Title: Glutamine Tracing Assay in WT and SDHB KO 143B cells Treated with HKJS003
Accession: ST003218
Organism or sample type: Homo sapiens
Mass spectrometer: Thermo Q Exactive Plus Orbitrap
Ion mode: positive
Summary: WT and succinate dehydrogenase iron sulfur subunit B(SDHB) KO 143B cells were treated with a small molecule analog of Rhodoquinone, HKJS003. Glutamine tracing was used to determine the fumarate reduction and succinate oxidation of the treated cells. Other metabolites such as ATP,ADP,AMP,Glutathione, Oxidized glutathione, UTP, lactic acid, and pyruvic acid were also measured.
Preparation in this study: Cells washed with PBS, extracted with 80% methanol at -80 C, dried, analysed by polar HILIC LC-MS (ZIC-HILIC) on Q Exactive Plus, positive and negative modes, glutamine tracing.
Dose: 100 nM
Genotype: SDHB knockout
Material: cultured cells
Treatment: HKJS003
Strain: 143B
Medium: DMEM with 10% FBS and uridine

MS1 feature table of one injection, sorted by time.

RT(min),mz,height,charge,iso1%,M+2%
6.72,313.108,3.3e4,-,-,-
6.74,119.075,2.9e5,-,-,-
6.74,156.102,2.4e5,-,-,-
6.74,116.083,1.1e5,-,-,-
6.74,122.077,1.1e5,-,-,-
6.74,125.082,6.2e4,-,-,-
6.74,108.081,5.2e4,-,-,-
6.74,152.107,4.5e4,-,-,-
6.74,168.138,3.1e4,-,-,-
6.77,363.090,1.1e5,-,-,-
6.77,166.049,1.1e5,-,-,-
6.77,116.084,9.7e4,-,-,-
6.77,252.048,8.6e4,-,-,-
6.77,136.087,7.4e4,-,-,-
6.77,215.158,5.9e4,-,-,-
6.77,147.078,5.6e4,-,-,-
6.77,385.178,5.2e4,-,-,-
6.77,91.095,4.7e4,-,-,-
6.77,240.142,4.3e4,-,-,-
6.77,136.064,3.7e4,-,-,-
6.77,368.107,3.7e4,-,-,-
6.79,160.035,3.0e5,-,-,-
6.79,203.139,1.9e5,-,-,-
6.79,203.223,1.4e5,-,-,-
6.79,182.092,1.2e5,-,-,-
6.79,143.069,1.1e5,-,-,-
6.79,158.173,9.0e4,-,-,-
6.79,171.090,7.0e4,-,-,-
6.79,124.076,6.9e4,-,-,-
6.79,183.169,6.9e4,-,-,-
6.79,311.023,6.5e4,-,-,-
6.79,544.166,3.8e4,-,-,-
6.82,71.063,3.5e5,-,-,-
6.82,138.053,2.3e5,-,-,-
6.82,227.048,2.0e5,-,-,-
6.82,174.128,1.3e5,-,-,-
6.82,327.158,1.3e5,-,-,-
6.82,73.070,1.2e5,-,-,-
6.82,251.054,1.1e5,-,-,-
6.82,109.076,9.4e4,-,-,-
